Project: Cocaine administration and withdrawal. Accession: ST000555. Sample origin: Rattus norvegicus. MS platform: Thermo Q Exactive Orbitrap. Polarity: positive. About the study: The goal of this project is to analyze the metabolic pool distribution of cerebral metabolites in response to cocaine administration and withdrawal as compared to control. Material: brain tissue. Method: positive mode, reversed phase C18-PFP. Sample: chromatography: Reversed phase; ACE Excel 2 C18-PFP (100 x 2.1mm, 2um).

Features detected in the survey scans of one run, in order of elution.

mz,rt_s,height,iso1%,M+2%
293.3,117,2.5e4,-,-
389.2,117,7.6e4,-,-
352.2,117,7.4e4,27,-
159.1,117,2.8e4,-,-
210.1,118,6.0e4,-,-
194.2,118,4.7e4,-,-
227.1,118,4.5e4,-,-
503.9,118,4.2e4,47,23
209.2,118,4.0e4,-,-
347.7,118,3.9e4,-,-
343.2,118,2.9e4,-,-
787.8,118,9.4e4,45,-
536.1,118,7.6e4,-,-
542.2,118,3.2e4,-,-
264.1,118,2.5e4,-,-
382.2,119,6.1e4,28,-
226.2,119,5.7e4,-,-
536.4,119,5.0e4,-,-
189.1,119,4.9e4,-,-
463.8,119,4.2e4,25,-
219.2,119,3.8e4,-,-
298.1,119,3.4e4,-,-
351.5,119,3.1e4,-,-
195.1,119,8.1e4,-,-
467.4,119,4.6e4,-,-
682.0,119,4.0e4,-,-
623.0,119,3.9e4,27,-
449.1,119,3.8e4,34,-
263.8,119,3.0e4,-,-
246.2,119,2.6e4,-,-
176.1,119,3.4e4,-,-
281.2,119,2.9e4,-,-
149.2,119,2.9e4,-,-
446.1,119,2.9e4,-,-
249.2,120,9.6e4,-,-
342.0,120,4.8e4,-,-
164.9,120,4.6e4,-,-
667.1,120,4.3e4,33,-
155.2,120,3.5e4,-,-
445.9,120,3.1e4,-,-
532.3,120,7.8e4,31,-
434.8,120,4.0e4,-,-
373.1,121,3.0e4,-,-
437.8,121,8.5e4,-,-
242.2,121,6.6e4,-,-
492.1,121,6.2e4,50,-
319.1,121,4.2e4,-,-
710.6,121,3.6e4,-,-
593.3,121,2.8e4,-,-
336.1,121,2.6e4,-,-
477.1,121,2.4e4,-,-
519.6,122,5.8e4,-,-
593.0,122,4.0e4,-,-
475.1,122,2.5e4,-,-
382.1,122,1.0e5,-,-
238.3,122,7.5e4,-,-
536.7,122,3.6e4,-,-
237.2,122,3.4e4,-,-
334.1,122,2.4e4,-,-
576.7,123,6.8e4,33,-
184.2,123,4.9e4,-,-
731.6,123,4.6e4,59,-
467.8,123,4.2e4,-,-
876.8,123,4.0e4,56,-
623.4,123,3.5e4,29,-
521.0,123,3.1e4,31,-
398.5,123,2.4e4,27,-
257.1,123,7.5e4,-,-
380.2,123,6.7e4,-,-
768.1,123,4.8e4,51,-
203.1,123,4.5e4,-,-
381.3,123,4.4e4,-,-
546.3,123,3.7e4,41,-
456.7,123,3.3e4,-,-
178.2,123,3.1e4,-,-
409.7,123,2.6e4,-,-
95.6,124,1.2e5,-,-
699.0,124,6.4e4,-,-
432.1,124,4.6e4,-,-
348.1,124,2.7e4,-,-
433.2,124,2.4e4,-,-
428.0,124,6.7e4,-,-
264.1,124,4.5e4,-,-
545.9,124,3.8e4,-,-
232.2,125,8.1e4,-,-
201.1,125,5.8e4,-,-
233.2,125,3.0e4,-,-
92.5,125,2.6e4,-,-
351.3,125,2.5e4,-,-
185.3,125,5.6e4,-,-
419.9,125,4.7e4,-,-
293.2,125,3.6e4,-,-
447.8,125,3.0e4,-,-
577.5,125,2.9e4,-,-
226.3,125,2.6e4,-,-
551.0,125,9.4e4,26,-
210.0,125,9.1e4,-,-
438.9,125,5.4e4,11,-
429.1,125,3.7e4,-,-
598.0,125,3.4e4,22,-
216.2,125,2.8e4,-,-
290.4,125,2.7e4,-,-
337.1,125,2.6e4,-,-
389.1,127,1.1e5,28,-
237.2,127,6.9e4,-,-
506.5,127,2.6e4,31,-
469.3,128,1.2e5,-,-
625.3,128,4.1e4,35,-
375.9,128,3.4e4,-,-
295.1,128,7.1e4,-,-
367.3,128,5.0e4,-,-
240.1,128,3.9e4,-,-
380.3,128,3.4e4,-,-
257.1,128,2.6e4,-,-
163.1,129,8.1e4,-,-
357.2,129,5.5e4,-,-
423.4,129,4.1e4,-,-
180.2,129,1.0e5,-,-
152.2,129,4.7e4,-,-
393.1,129,3.8e4,33,-
129.2,129,3.6e4,-,-
280.0,129,3.5e4,-,-
550.5,129,2.6e4,-,-
668.2,129,2.6e4,51,-
252.1,129,2.6e4,-,-
264.0,129,2.6e4,-,-
402.4,129,2.5e4,-,-
492.9,130,4.3e4,38,-
80.3,130,3.4e4,-,-
202.0,130,7.2e4,-,-
259.0,130,4.3e4,-,-
219.1,130,2.9e4,-,-
501.2,131,7.7e4,28,19
499.1,131,6.0e4,34,-
218.1,131,3.8e4,-,-
678.4,131,3.5e4,-,-
278.2,131,2.9e4,-,-
161.1,132,2.8e4,-,-
623.8,132,2.8e4,-,-
95.3,132,9.9e4,-,-
300.3,132,8.1e4,-,-
301.4,132,5.3e4,30,-
599.2,132,2.9e4,30,-
652.1,132,2.5e4,-,-
743.4,132,4.8e4,-,-
427.3,132,3.6e4,37,-
269.9,132,2.8e4,-,-
436.0,133,6.5e4,-,-
192.2,133,6.2e4,-,-
403.0,133,5.3e4,-,-
193.2,133,4.5e4,-,-
377.7,133,4.1e4,-,-
929.0,133,2.7e4,-,-
375.9,133,2.5e4,-,-
404.1,133,7.9e4,-,-
828.9,133,3.3e4,-,-
819.3,133,4.4e4,-,-
82.9,133,3.8e4,-,-
431.0,134,1.0e5,31,-
397.9,134,5.7e4,-,-
117.2,134,5.2e4,-,-
869.8,134,4.0e4,71,-
335.7,134,3.5e4,-,-
372.1,134,3.4e4,-,-
391.1,134,3.3e4,-,-
918.5,134,3.0e4,-,-
476.3,134,2.6e4,-,-
318.0,134,2.5e4,-,-
281.2,134,1.2e5,13,-
484.1,134,4.8e4,-,-
443.1,134,3.6e4,-,-
715.0,134,3.0e4,-,-
348.9,134,2.9e4,37,-
134.2,134,2.6e4,-,-
223.1,135,6.2e4,-,-
239.2,135,6.1e4,-,-
261.3,135,3.9e4,-,-
456.4,135,5.5e4,-,-
509.3,135,4.1e4,44,-
553.4,135,5.7e4,-,-
164.1,135,4.3e4,-,-
488.0,135,2.7e4,32,-
295.1,136,4.3e4,-,-
835.4,136,2.8e4,-,-
337.1,136,2.5e4,-,-
494.9,137,5.7e4,-,-
92.5,137,3.0e4,-,-
596.4,137,2.6e4,-,-
301.3,138,1.1e5,28,-
119.1,138,3.9e4,-,-
168.3,138,2.8e4,-,-
165.0,138,2.8e4,-,-
764.4,138,2.4e4,-,-
764.6,138,4.0e4,-,-
229.2,138,4.0e4,-,-
491.8,138,2.4e4,-,-
133.1,139,7.9e4,-,-
150.1,139,7.1e4,-,-
324.1,139,6.6e4,-,-
500.3,139,4.2e4,-,-
524.8,139,3.5e4,-,-
448.2,139,3.3e4,-,-
583.3,140,2.9e4,41,-
300.4,140,8.8e4,-,-
684.0,140,5.2e4,-,-
499.8,140,3.0e4,-,-
95.5,141,1.1e5,-,-
582.1,141,3.9e4,-,-
483.9,141,3.6e4,-,-
253.2,141,2.9e4,-,-
428.7,141,4.5e4,-,-
363.2,141,4.1e4,-,-
373.0,141,3.7e4,-,-
216.2,141,2.9e4,-,-
206.1,141,6.1e4,-,-
356.0,141,5.7e4,23,-
460.2,141,4.3e4,37,-
479.8,142,9.4e4,-,-
306.3,142,6.8e4,21,-
194.2,142,5.9e4,-,-
226.0,142,7.7e4,-,-
639.3,142,5.0e4,-,-
306.2,142,4.7e4,30,-
395.9,142,3.0e4,-,-
225.2,142,2.4e4,-,-
567.7,142,2.4e4,-,-
176.1,143,6.5e4,-,-
159.1,143,4.4e4,-,-
295.1,143,4.2e4,-,-
572.2,143,3.7e4,-,-
104.3,143,2.9e4,-,-
172.1,143,6.6e4,-,-
213.9,143,4.9e4,-,-
137.2,143,4.8e4,-,-
488.0,143,4.5e4,-,-
426.3,143,3.9e4,35,-
577.8,143,3.0e4,40,-
576.7,143,2.6e4,-,-
144.3,143,3.9e4,-,-
173.1,143,3.8e4,-,-
441.0,143,3.5e4,-,-
162.1,144,3.6e4,-,-
147.1,144,3.6e4,-,-
292.4,144,3.3e4,-,-
87.2,145,6.1e4,-,-
493.2,145,4.3e4,-,-
454.8,146,9.2e4,-,-
606.0,146,8.0e4,34,-
576.1,146,6.2e4,-,-
575.5,146,5.8e4,-,-
161.1,146,3.6e4,-,-
316.4,146,3.5e4,-,-
429.9,146,2.6e4,-,-
371.1,146,2.5e4,-,-
610.3,147,6.8e4,24,-
267.1,147,6.6e4,-,-
262.2,147,5.9e4,29,-
626.1,147,5.6e4,-,-
356.1,147,2.7e4,-,-
572.8,147,2.4e4,-,-
757.8,147,8.8e4,-,-
631.8,147,8.1e4,-,-
813.0,147,7.2e4,64,-
669.7,147,4.0e4,-,-
370.2,147,3.7e4,-,-
608.1,147,3.7e4,47,-
456.7,147,2.7e4,-,-
373.1,147,2.5e4,-,-
461.9,147,2.4e4,-,-
602.3,147,2.4e4,36,-
283.2,148,4.4e4,-,-
305.2,148,4.0e4,-,-
650.7,148,3.2e4,-,-
486.8,148,3.1e4,-,-
670.5,148,3.0e4,35,-
946.8,148,2.9e4,-,-
477.2,148,9.2e4,31,-
598.0,148,3.3e4,-,-
241.0,148,3.0e4,-,-
237.1,149,1.1e5,16,-
224.1,149,9.8e4,-,-
253.9,149,7.6e4,-,-
794.4,149,6.6e4,35,-
314.1,149,6.0e4,-,-
194.1,149,5.0e4,-,-
537.5,149,4.4e4,-,-
259.2,149,2.9e4,-,-
572.2,149,5.4e4,33,-
494.9,149,4.4e4,-,-
361.6,149,3.6e4,-,-
576.8,149,3.5e4,-,-
761.3,149,4.3e4,-,-
457.3,149,4.2e4,-,-
489.2,149,2.6e4,-,-
360.2,150,4.5e4,-,-
366.8,150,5.6e4,-,-
488.6,150,5.5e4,-,-
218.1,150,5.3e4,-,-
438.2,150,4.9e4,-,-
401.4,150,2.8e4,-,-
458.1,151,3.3e4,-,-
534.8,151,3.2e4,-,-
721.2,151,2.7e4,-,-
460.1,151,2.5e4,-,-
398.3,151,3.4e4,-,-
199.0,152,6.8e4,-,-
228.2,152,6.7e4,-,-
214.0,152,5.6e4,-,-
179.2,152,4.8e4,-,-
212.9,152,4.1e4,-,-
249.2,152,3.7e4,-,-
322.3,152,3.5e4,-,-
983.6,152,3.3e4,-,-
305.2,152,3.2e4,-,-
777.6,152,3.1e4,-,-
215.0,152,2.8e4,-,-
219.1,152,2.4e4,-,-
804.0,153,4.1e4,41,-
519.4,153,2.5e4,-,-
414.1,153,8.7e4,-,-
206.1,153,6.2e4,-,-
544.1,153,4.4e4,-,-
609.8,153,2.6e4,-,-
520.1,153,2.4e4,-,-
591.0,153,1.1e5,-,-
444.1,153,4.9e4,-,-
634.7,153,4.8e4,-,-
554.2,153,4.3e4,-,-
301.0,153,3.9e4,-,-
633.5,153,3.8e4,-,-
435.7,153,3.7e4,-,-
582.8,153,3.4e4,-,-
619.9,153,3.0e4,-,-
708.8,153,2.8e4,-,-
472.8,153,2.8e4,-,-
436.9,153,2.6e4,-,-
960.7,153,2.4e4,-,-
361.1,154,1.2e5,-,-
557.8,154,9.0e4,57,-
367.6,154,7.6e4,-,-
635.5,154,7.0e4,28,-
439.5,154,6.1e4,-,-
634.2,154,5.9e4,-,-
481.1,154,5.0e4,-,-
192.2,154,5.0e4,-,-
532.3,154,4.8e4,-,-
300.0,154,4.7e4,-,-
541.7,154,4.4e4,-,-
381.2,154,4.1e4,-,-
607.9,154,3.1e4,-,-
807.5,154,3.0e4,-,-
485.2,154,2.9e4,-,-
272.2,154,2.9e4,-,-
683.9,154,2.8e4,-,-
741.6,154,2.6e4,-,-
588.6,154,2.6e4,-,-
675.0,154,2.4e4,-,-
365.6,154,9.9e4,-,-
151.2,154,9.2e4,-,-
585.5,154,7.9e4,43,22
445.9,154,7.4e4,-,-
390.1,154,6.3e4,-,-
431.7,154,5.4e4,-,-
190.2,154,5.1e4,-,-
348.3,154,4.8e4,-,-
556.8,154,4.6e4,-,-
439.0,154,4.5e4,-,-
773.9,154,4.1e4,-,-
573.5,154,3.6e4,-,-
481.8,154,3.3e4,-,-
436.0,154,3.0e4,-,-
732.9,154,3.0e4,39,-
286.0,154,2.5e4,-,-
349.3,154,2.5e4,-,-
574.9,155,8.8e4,39,-
574.0,155,8.5e4,-,-
374.1,155,6.5e4,-,-
444.9,155,6.3e4,-,-
645.3,155,6.2e4,-,-
648.4,155,4.8e4,64,-
643.5,155,4.8e4,-,-
582.0,155,4.8e4,-,-
618.6,155,3.6e4,-,-
547.5,155,3.5e4,-,-
777.9,155,3.5e4,-,-
579.2,155,3.3e4,-,-
642.0,155,3.1e4,-,-
545.0,155,3.1e4,-,-
571.7,155,3.1e4,-,-
566.0,155,3.0e4,-,-
265.2,155,2.4e4,-,-
564.9,155,2.4e4,-,-
590.0,155,8.1e4,-,-
597.9,155,5.6e4,-,-
601.9,155,4.6e4,-,-
602.9,155,3.9e4,44,-
560.8,155,3.2e4,-,-
683.2,155,3.1e4,-,-
796.8,155,3.0e4,-,-
572.6,155,2.9e4,-,-
